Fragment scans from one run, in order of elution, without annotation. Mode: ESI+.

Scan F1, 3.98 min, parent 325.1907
```text
123.0210(100)
131.0635(94)
163.0911(91)
145.0797(88)
99.0183(84)
151.0902(83)
175.0923(81)
119.0621(78)
287.1516(78)
95.0237(78)
147.0961(75)
105.0452(73)
95.0592(70)
305.1634(67)
81.0418(61)
83.0220(61)
133.0425(61)
147.0585(60)
175.0568(60)
111.0195(60)
133.0784(58)
93.0439(56)
107.0236(55)
149.0756(53)
141.0328(53)
107.0600(51)
117.0458(50)
129.0462(49)
```

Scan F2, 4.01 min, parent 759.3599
```text
391.1664(100)
407.1975(83)
377.1863(64)
449.2100(44)
392.1696(27)
375.1700(21)
757.4309(21)
291.1842(19)
305.1646(19)
408.2006(18)
756.4373(16)
421.1657(14)
303.1470(12)
378.1859(12)
393.1713(10)
450.2166(10)
409.2054(10)
417.2633(9)
331.1758(8)
188.1101(7)
287.1533(7)
423.1771(7)
436.2281(7)
309.1953(7)
741.4130(7)
381.1654(7)
388.1989(7)
207.0833(7)
```

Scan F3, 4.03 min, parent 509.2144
```text
509.2151(100)
325.0974(70)
491.2031(60)
207.0827(55)
331.1781(51)
201.0016(19)
365.1661(17)
167.0115(17)
492.2068(15)
506.3395(13)
332.1820(12)
347.1543(11)
326.1023(10)
507.2937(10)
435.2108(9)
307.0876(9)
125.0740(9)
313.1660(9)
507.3399(8)
417.2028(8)
291.1828(8)
251.0952(7)
474.3170(7)
163.0934(7)
303.1476(6)
279.0918(5)
473.1890(5)
149.0744(5)
```

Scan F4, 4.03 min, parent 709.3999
```text
355.1854(100)
173.0441(94)
377.1740(65)
291.1839(35)
337.1738(25)
305.1639(25)
201.0407(22)
356.1874(20)
378.1786(20)
709.3996(18)
109.0401(15)
273.1726(13)
155.0323(12)
706.4182(11)
174.0467(10)
125.0734(10)
379.1703(10)
149.0748(9)
379.1944(9)
292.1877(8)
707.4100(8)
289.1700(7)
361.1879(7)
319.1609(6)
81.0416(6)
163.0908(6)
357.1855(6)
351.2022(6)
```

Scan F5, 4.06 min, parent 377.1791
```text
377.1786(100)
327.1459(12)
285.1344(7)
359.1743(5)
271.1187(5)
375.1697(4)
199.0929(4)
173.0760(2)
343.1420(2)
362.1443(2)
117.0067(2)
232.0921(2)
328.1496(2)
255.1585(2)
185.0749(2)
245.1000(2)
153.0129(2)
345.1564(1)
286.1378(1)
313.1664(1)
179.0494(1)
361.1895(1)
314.1751(1)
289.0926(1)
145.0816(1)
200.0959(1)
273.1335(1)
358.1626(1)
```

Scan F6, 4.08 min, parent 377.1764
```text
377.1776(100)
327.1471(16)
375.1710(13)
285.1334(7)
359.1746(7)
173.0759(5)
271.1205(5)
117.0077(4)
245.1011(4)
151.0908(3)
343.1429(3)
185.0763(3)
232.0914(3)
199.0923(3)
289.0923(2)
358.1607(2)
328.1514(2)
179.0500(2)
149.0749(2)
293.2031(2)
362.1453(2)
313.1666(2)
272.1255(2)
123.0574(2)
255.1558(2)
131.0618(2)
145.0782(2)
153.0131(2)
```

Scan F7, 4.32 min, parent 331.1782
```text
331.1788(100)
121.0784(13)
109.0780(11)
95.0592(11)
145.0792(11)
93.0435(11)
105.0447(10)
161.0756(10)
131.0635(9)
81.0427(9)
163.0926(9)
119.0611(9)
135.0568(9)
329.1663(9)
133.0789(9)
107.0614(9)
109.0403(8)
163.0553(8)
177.1092(8)
145.0427(8)
125.0728(8)
91.0287(7)
247.0740(7)
129.0468(7)
117.0438(7)
149.0752(7)
157.0819(7)
269.1772(7)
```

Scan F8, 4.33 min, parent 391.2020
```text
373.2297(100)
374.2336(27)
345.2334(27)
207.0825(12)
391.2015(12)
346.2353(9)
376.2405(9)
151.0906(8)
315.2206(7)
250.1693(5)
276.1460(5)
343.2199(5)
209.0974(4)
119.0621(4)
293.1982(4)
257.1373(4)
191.0877(4)
327.2202(4)
389.1824(4)
375.2335(4)
361.1942(4)
346.1910(3)
235.1187(3)
355.2207(3)
145.0787(3)
389.1506(3)
161.0756(3)
109.0757(3)
```

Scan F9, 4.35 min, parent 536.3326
```text
184.0552(100)
374.2256(38)
104.0818(20)
335.1371(17)
536.3328(14)
375.2293(11)
353.1487(8)
207.0827(6)
403.2029(6)
534.3203(6)
356.2136(5)
185.0587(5)
86.0695(4)
124.9772(4)
518.3222(4)
222.1064(3)
419.1963(3)
421.2131(3)
534.3700(3)
385.1918(3)
377.1494(3)
336.1414(3)
319.1795(2)
519.2536(2)
258.0954(2)
404.2064(2)
```

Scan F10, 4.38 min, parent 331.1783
```text
331.1788(100)
95.0602(20)
160.0553(19)
132.0592(17)
144.0597(16)
119.0613(15)
123.0566(15)
131.0612(14)
91.0270(14)
137.0747(14)
145.0783(13)
158.0762(12)
117.0445(12)
186.0746(11)
109.0762(11)
136.0550(11)
195.0804(11)
93.0426(10)
329.1666(10)
133.0781(10)
277.2050(9)
174.0712(9)
98.9582(9)
143.0520(9)
149.0753(9)
145.0442(9)
161.0761(9)
125.0722(9)
```

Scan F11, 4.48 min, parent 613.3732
```text
173.0771(100)
611.3561(97)
163.0920(80)
413.2274(79)
339.1506(73)
395.2131(71)
595.3604(66)
335.2089(62)
613.3727(61)
145.0796(57)
367.2178(52)
323.1564(50)
244.1397(50)
211.0588(48)
191.0892(47)
229.0710(44)
121.0778(43)
593.3444(43)
209.1007(42)
385.2301(41)
427.2434(38)
123.0206(38)
341.1631(37)
149.0755(34)
577.3477(34)
523.3052(32)
377.2040(30)
575.3365(30)
```

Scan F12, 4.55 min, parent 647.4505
```text
335.2099(100)
336.2134(28)
331.1781(18)
332.1820(14)
631.3665(11)
337.2219(7)
449.2311(7)
291.1841(6)
333.1897(4)
149.0749(3)
632.3693(3)
163.0916(3)
173.0773(2)
273.1718(2)
```

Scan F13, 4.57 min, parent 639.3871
```text
331.1788(100)
332.1817(28)
207.0826(16)
333.1849(3)
335.2098(3)
125.0730(3)
```

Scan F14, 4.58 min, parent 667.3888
```text
361.1905(100)
363.2053(25)
291.1837(25)
125.0728(23)
331.1776(19)
362.1945(17)
149.0747(10)
163.0918(10)
289.1692(9)
329.1634(8)
292.1886(8)
273.1719(8)
109.0399(8)
631.3673(8)
359.1752(8)
371.2021(7)
293.1988(7)
449.2302(6)
173.0771(6)
145.0797(5)
209.1015(5)
356.2338(5)
307.1793(5)
323.1570(5)
191.0888(5)
613.3564(5)
348.1873(5)
135.0948(5)
```

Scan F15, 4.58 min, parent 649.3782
```text
335.2099(100)
337.2255(74)
331.1782(45)
338.2285(43)
332.1824(34)
631.3664(32)
291.1845(31)
449.2318(25)
336.2134(23)
125.0729(17)
632.3706(14)
149.0749(11)
173.0767(11)
163.0918(10)
333.1844(10)
273.1724(8)
339.2321(8)
450.2328(8)
209.1009(8)
207.0820(8)
361.1541(6)
292.1877(6)
613.3558(6)
123.0575(6)
191.0887(6)
161.0760(5)
135.0943(5)
109.0402(5)
```

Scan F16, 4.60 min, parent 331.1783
```text
207.0825(100)
331.1784(90)
208.0864(8)
95.0595(6)
93.0431(6)
133.0791(6)
81.0419(5)
147.0952(5)
107.0609(5)
91.0280(5)
259.0723(5)
105.0451(5)
125.0741(4)
121.0782(4)
275.1523(3)
119.0624(3)
131.0629(3)
161.1113(3)
109.0766(3)
139.0898(3)
151.0907(3)
147.0593(3)
241.0590(3)
135.0941(3)
79.0262(2)
159.0976(2)
67.0243(2)
223.0490(2)
```

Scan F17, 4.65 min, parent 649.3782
```text
335.2096(100)
631.3670(28)
336.2128(20)
449.2302(17)
291.1835(16)
632.3693(12)
149.0751(8)
163.0919(8)
173.0768(6)
273.1727(6)
613.3576(6)
209.1011(6)
450.2349(5)
323.1579(5)
337.2187(5)
292.1875(5)
109.0402(4)
145.0796(4)
289.1681(4)
343.1791(4)
191.0886(4)
633.3698(4)
121.0778(3)
107.0244(3)
203.1263(3)
123.0569(3)
331.1779(3)
161.0761(3)
```

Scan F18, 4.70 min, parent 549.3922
```text
549.3916(100)
149.0730(57)
439.2791(54)
547.2888(47)
547.3172(46)
147.0959(40)
125.0732(39)
289.1698(39)
394.2856(37)
271.1548(36)
145.0790(35)
191.0874(34)
121.0775(33)
163.0919(31)
221.1163(31)
173.0743(31)
167.0865(30)
123.0580(30)
209.1147(27)
107.0625(27)
169.0811(24)
280.1801(24)
119.0626(24)
546.3076(24)
109.0754(24)
374.2575(24)
351.2203(23)
261.1696(23)
```

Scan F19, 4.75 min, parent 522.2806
```text
337.2650(100)
338.2671(25)
173.0022(14)
350.2600(13)
154.9896(12)
350.1886(11)
263.2240(11)
88.0126(10)
98.9586(9)
106.0246(8)
95.0591(7)
81.0417(6)
109.0768(6)
318.1616(5)
519.3241(5)
245.2124(4)
121.0769(4)
107.0604(4)
135.0946(4)
123.0934(4)
264.2276(4)
133.0787(3)
147.0956(3)
119.0616(3)
339.2724(3)
351.2632(3)
93.0439(3)
105.0444(3)
```

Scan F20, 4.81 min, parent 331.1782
```text
331.1779(100)
329.1621(86)
195.0807(10)
119.0620(5)
110.9517(4)
313.1367(4)
147.0957(3)
105.0442(3)
109.0761(3)
203.0900(3)
133.0780(3)
131.0646(3)
129.0451(3)
95.0587(2)
121.0760(2)
81.0427(2)
143.0648(2)
203.0563(2)
79.0261(2)
196.0866(2)
159.0980(2)
91.0272(2)
145.0826(2)
```

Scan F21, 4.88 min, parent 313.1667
```text
187.0938(100)
293.1995(20)
199.0949(16)
213.1112(15)
171.0615(13)
227.1271(8)
147.0595(8)
145.0435(8)
188.0972(7)
157.0444(7)
209.1157(6)
131.0630(5)
269.1766(4)
173.0769(4)
294.2040(4)
117.0458(3)
129.0474(3)
107.0613(2)
159.0968(2)
147.0961(2)
251.1656(2)
```

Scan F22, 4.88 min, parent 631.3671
```text
631.3668(100)
315.1859(76)
291.1840(75)
345.1947(54)
313.1667(44)
163.0919(38)
449.2311(30)
173.0770(28)
273.1734(26)
149.0749(25)
187.0936(24)
314.1700(22)
209.1012(22)
323.1583(20)
292.1879(19)
613.3577(18)
145.0792(16)
316.1883(16)
109.0400(16)
121.0780(14)
191.0880(13)
161.0760(13)
107.0248(13)
123.0570(12)
203.1262(11)
135.0945(10)
614.3614(10)
275.1868(10)
```

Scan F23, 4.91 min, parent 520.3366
```text
184.0551(100)
104.0820(20)
520.3367(16)
124.9768(6)
185.0579(5)
86.0694(5)
173.0760(4)
502.3251(3)
145.0806(3)
337.2635(3)
163.0920(3)
209.0998(3)
291.1826(2)
517.3109(2)
362.2592(2)
155.0646(2)
107.0251(2)
```

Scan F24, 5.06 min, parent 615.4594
```text
319.2142(100)
375.2446(34)
151.0912(32)
209.1011(27)
173.0769(25)
320.2185(24)
163.0921(22)
125.0728(21)
357.2346(19)
191.0889(18)
365.1555(15)
145.0796(12)
165.1084(11)
273.1722(10)
291.1846(10)
181.1032(10)
347.1456(9)
373.2661(9)
107.0240(8)
301.2033(8)
121.0777(8)
329.1374(7)
193.1041(7)
329.2371(7)
135.0947(7)
376.2498(6)
155.0641(6)
149.0754(6)
```

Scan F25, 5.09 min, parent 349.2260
```text
349.2261(100)
221.0997(11)
222.1021(1)
255.0751(1)
119.0621(1)
```

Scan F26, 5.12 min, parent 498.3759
```text
236.1347(100)
498.3755(82)
480.3651(16)
237.1383(11)
481.3686(6)
144.0804(5)
```

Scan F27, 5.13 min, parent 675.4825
```text
673.3762(100)
349.2263(81)
331.1789(63)
489.2611(54)
207.0828(44)
365.1676(19)
350.2288(18)
381.2541(16)
490.2642(16)
332.1815(13)
305.1449(9)
655.3660(8)
378.2244(6)
208.0859(6)
471.2507(5)
377.2232(5)
351.2402(5)
491.2604(4)
672.4150(4)
382.2577(4)
379.2352(4)
366.1701(4)
313.1681(3)
656.3693(3)
346.1970(3)
345.1952(3)
184.0553(3)
346.2634(3)
```

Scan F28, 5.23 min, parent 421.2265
```text
421.2271(100)
321.1325(58)
146.9602(48)
221.0399(37)
95.0589(14)
171.0989(13)
319.1966(12)
203.0281(12)
369.1850(12)
406.3100(8)
105.0436(8)
123.0926(8)
278.1985(8)
407.2894(8)
119.0611(8)
163.0915(8)
131.0623(8)
147.0968(8)
331.2207(7)
133.0772(7)
322.1300(7)
81.0420(7)
159.0607(6)
216.0928(6)
351.1786(6)
173.0782(6)
133.0417(5)
157.0813(5)
```

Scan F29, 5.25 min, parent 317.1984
```text
317.1980(100)
133.0772(14)
147.0955(13)
95.0600(12)
109.0762(11)
123.0186(10)
93.0437(10)
163.0526(9)
81.0425(8)
163.1320(8)
135.0960(7)
187.0948(7)
131.0616(7)
121.0777(7)
263.2221(7)
69.0406(7)
105.0455(6)
91.0261(6)
245.2126(6)
107.0597(6)
273.1217(6)
161.1129(6)
149.0769(6)
151.0921(5)
97.0761(5)
123.0550(5)
107.0250(5)
133.0441(5)
```

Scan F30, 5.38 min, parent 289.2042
```text
105.0448(100)
119.0617(83)
91.0276(49)
147.0956(46)
133.0785(44)
131.0627(32)
117.0460(31)
145.0798(30)
159.0965(27)
93.0437(13)
289.2035(13)
95.0592(13)
161.1121(13)
79.0268(12)
107.0610(10)
81.0424(10)
157.0804(9)
173.1133(9)
106.0487(8)
120.0659(6)
143.0636(6)
129.0476(6)
103.0291(6)
148.0996(5)
183.0979(5)
121.0771(5)
132.0682(5)
92.0312(5)
```

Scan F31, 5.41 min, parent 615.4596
```text
319.2144(100)
291.1823(24)
173.0772(19)
163.0918(19)
320.2180(17)
145.0797(15)
149.0745(14)
289.1677(13)
209.0995(13)
375.2440(12)
191.0890(12)
121.0777(12)
307.1795(11)
279.1805(11)
293.1996(10)
151.0911(10)
107.0233(10)
97.0386(9)
357.2333(8)
181.1028(8)
261.1724(8)
135.0941(7)
613.3634(7)
313.1653(6)
317.1966(6)
343.1785(6)
191.1259(6)
292.1863(6)
```

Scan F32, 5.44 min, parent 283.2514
```text
81.0416(100)
121.0770(89)
107.0603(86)
79.0267(85)
69.0415(81)
97.0752(71)
129.0444(55)
109.0766(55)
149.1127(52)
93.0454(51)
95.0578(50)
135.0970(47)
133.0804(43)
111.0593(43)
157.0801(43)
223.0960(35)
211.0451(33)
97.0375(30)
71.0600(28)
```

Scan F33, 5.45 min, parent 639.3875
```text
331.1779(100)
639.3869(98)
347.1739(24)
637.3683(24)
455.2721(23)
207.0822(21)
332.1810(20)
363.1692(19)
335.2101(13)
365.1846(12)
456.2720(7)
313.1673(7)
459.3073(6)
636.3652(6)
333.1932(6)
567.3246(5)
348.1781(5)
163.0909(4)
195.0808(4)
329.1611(4)
291.1817(4)
319.2140(4)
208.0844(3)
293.1991(3)
315.1803(3)
181.0656(3)
327.1841(3)
171.0594(3)
```

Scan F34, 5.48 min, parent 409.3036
```text
391.2921(100)
409.3036(93)
363.2968(87)
131.0631(83)
183.0987(83)
185.1144(80)
157.0807(79)
197.1143(76)
223.1334(74)
237.1488(67)
145.0797(66)
209.1156(57)
239.1623(54)
143.0634(53)
211.1306(53)
238.1561(52)
159.0966(51)
155.0654(51)
381.3090(50)
133.0787(47)
235.1336(46)
171.0985(43)
221.1172(42)
195.0985(41)
107.0597(40)
267.1611(40)
207.1004(39)
169.0811(39)
```

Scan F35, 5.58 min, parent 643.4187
```text
643.4194(100)
335.2097(72)
641.4009(52)
331.1775(41)
347.1734(39)
640.3904(34)
459.3033(20)
207.0815(18)
336.2156(14)
332.1824(12)
337.2244(10)
348.1805(10)
461.3194(9)
641.3228(8)
363.1710(7)
456.2755(7)
333.1945(7)
460.3040(7)
343.2128(6)
455.2696(6)
317.1987(6)
625.4047(6)
366.1829(5)
329.1618(5)
163.0925(5)
457.2852(5)
349.1862(4)
349.2277(4)
```

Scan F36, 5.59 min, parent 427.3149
```text
427.3142(100)
145.0800(91)
119.0616(83)
147.0959(81)
83.0580(81)
159.0965(79)
157.0808(77)
69.0412(75)
107.0604(69)
147.0589(65)
173.0764(62)
175.0937(62)
105.0447(62)
143.0632(59)
165.0711(56)
381.3080(55)
133.0782(54)
409.3021(53)
215.1274(53)
161.0747(52)
285.1726(50)
95.0605(48)
121.0775(47)
199.1309(47)
185.1152(46)
183.0975(45)
91.0269(43)
81.0425(43)
```

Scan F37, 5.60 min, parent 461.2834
```text
183.0443(100)
299.1537(43)
177.0711(29)
443.3101(28)
423.2804(26)
327.2599(26)
163.1284(15)
459.3052(15)
173.1124(14)
345.2693(14)
317.1663(14)
171.0959(14)
131.0627(13)
81.0415(13)
133.0802(12)
107.0611(12)
109.0403(12)
175.0929(11)
301.2011(11)
119.0623(11)
159.0961(11)
147.0968(11)
197.1142(11)
93.0456(10)
145.0809(10)
95.0590(10)
395.2806(10)
441.2940(10)
```

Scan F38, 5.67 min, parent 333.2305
```text
333.2299(100)
81.0426(10)
135.0916(9)
207.0788(9)
119.0596(9)
221.1009(8)
171.0974(8)
203.0974(8)
331.2014(7)
149.0779(6)
137.0403(6)
201.1442(6)
107.0616(5)
121.0464(5)
150.9720(5)
```

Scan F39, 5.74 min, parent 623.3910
```text
623.3909(100)
331.1781(51)
207.0827(33)
540.0036(28)
315.1823(24)
439.2771(21)
621.3746(14)
332.1819(10)
605.3792(10)
558.0133(9)
477.9843(8)
440.2814(7)
313.1674(6)
316.1846(5)
475.9874(5)
393.9649(5)
606.3834(5)
297.1701(4)
541.0060(4)
455.9851(4)
347.1741(4)
208.0872(3)
331.9440(3)
413.9672(3)
415.9669(3)
525.3749(3)
351.9488(3)
289.9300(3)
```

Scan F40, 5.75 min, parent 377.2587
```text
377.2604(100)
157.0796(22)
249.1512(19)
375.2986(19)
337.1973(15)
250.1587(15)
251.1655(15)
211.1323(14)
223.1329(14)
209.1166(13)
319.1875(13)
130.9815(13)
222.1223(12)
236.1376(12)
183.1009(12)
235.1298(11)
252.1737(9)
159.0968(8)
121.0791(8)
234.1268(7)
197.1087(7)
142.0573(6)
81.0418(6)
83.0584(6)
95.0594(6)
195.0951(6)
208.1015(6)
119.0628(6)
```

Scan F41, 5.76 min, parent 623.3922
```text
347.1739(100)
540.0032(63)
621.3762(50)
623.3908(42)
477.9839(23)
348.1768(20)
331.1785(19)
558.0139(17)
475.9897(12)
393.9636(11)
331.2100(11)
313.1657(11)
455.9853(9)
413.9724(9)
315.1827(9)
541.0040(8)
333.1946(7)
415.9633(7)
331.9430(6)
207.0809(6)
439.2760(5)
335.2133(4)
349.1806(4)
351.9493(4)
317.1988(4)
149.0750(3)
478.9836(3)
293.1985(3)
```

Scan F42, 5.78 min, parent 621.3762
```text
347.1742(100)
348.1779(22)
621.3768(19)
540.0052(5)
349.1798(3)
477.9855(2)
```

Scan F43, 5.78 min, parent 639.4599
```text
331.2150(100)
332.2188(22)
363.1694(15)
347.1741(8)
361.1521(5)
364.1733(3)
333.2204(3)
637.3639(3)
221.0996(2)
```

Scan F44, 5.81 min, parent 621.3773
```text
347.1740(100)
348.1775(19)
621.3754(19)
540.0035(5)
349.1801(3)
```

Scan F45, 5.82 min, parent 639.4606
```text
331.2153(100)
363.1694(67)
347.1734(55)
637.3621(39)
369.1573(27)
332.2177(23)
381.1508(22)
365.1837(22)
361.1548(19)
331.1810(19)
345.1968(16)
345.1598(15)
636.3975(15)
348.1753(13)
221.0988(12)
307.1753(10)
289.1681(10)
207.0820(10)
317.2004(9)
539.3735(8)
382.1522(8)
541.3902(8)
364.1734(7)
333.1911(7)
329.1650(6)
540.3865(6)
335.2130(6)
313.1663(6)
```

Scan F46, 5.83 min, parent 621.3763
```text
347.1739(100)
348.1771(19)
621.3757(18)
540.0033(5)
349.1796(2)
477.9842(2)
```

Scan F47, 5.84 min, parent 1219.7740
```text
621.3760(100)
622.3798(40)
347.1750(37)
623.3898(14)
348.1754(11)
625.4065(10)
307.1808(8)
184.0560(7)
291.1800(6)
325.1893(6)
363.1700(5)
624.3846(4)
641.4037(4)
627.4332(4)
607.3892(4)
271.1593(3)
1217.7407(3)
289.1699(3)
599.4928(3)
1219.7585(3)
619.3718(3)
517.3923(3)
209.1049(3)
626.4156(3)
730.4567(3)
197.1133(3)
221.0950(2)
1216.7472(2)
```

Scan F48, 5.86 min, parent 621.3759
```text
347.1736(100)
540.0044(30)
621.3754(30)
348.1768(21)
313.1664(11)
477.9848(10)
558.0157(10)
455.9816(7)
475.9873(6)
331.1786(6)
393.9635(5)
541.0067(4)
415.9648(4)
321.1588(4)
437.2606(4)
619.3608(4)
349.1825(4)
293.2004(3)
457.9764(3)
413.9698(3)
303.1484(3)
314.1686(2)
339.1700(2)
351.9540(2)
331.9419(2)
478.9790(2)
```

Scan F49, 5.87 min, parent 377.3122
```text
157.0806(100)
377.3130(78)
159.0964(56)
158.0843(14)
252.1727(12)
149.1116(12)
251.1646(11)
253.1806(11)
171.0972(9)
142.0555(8)
197.1139(8)
211.1320(7)
183.0987(7)
160.1002(7)
107.0609(6)
237.1483(6)
199.1305(5)
121.0773(5)
135.0948(5)
95.0592(4)
185.1152(4)
69.0414(4)
83.0581(4)
213.1468(4)
109.0771(4)
155.0648(4)
143.0638(4)
223.1325(4)
```

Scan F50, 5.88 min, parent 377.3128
```text
157.0807(100)
377.3122(69)
159.0964(56)
252.1726(16)
251.1652(14)
253.1802(12)
158.0841(12)
183.0975(12)
149.1111(11)
197.1144(9)
107.0608(8)
211.1315(8)
171.0972(8)
237.1490(7)
142.0560(7)
81.0424(7)
69.0410(7)
199.1311(6)
155.0653(6)
160.0996(6)
225.1479(6)
121.0766(6)
209.1160(5)
185.1140(5)
109.0760(5)
93.0435(5)
95.0587(5)
143.0626(4)
```

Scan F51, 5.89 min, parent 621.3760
```text
347.1738(100)
348.1771(20)
621.3754(5)
540.0029(4)
349.1810(3)
```

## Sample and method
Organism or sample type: Cantharellus cascadensis
Acquired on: impact HD
Setting: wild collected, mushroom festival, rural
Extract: methanol
Material: mushroom fruiting body tissue
Study: Mount Pisgah Mushrooms 2019 Samples
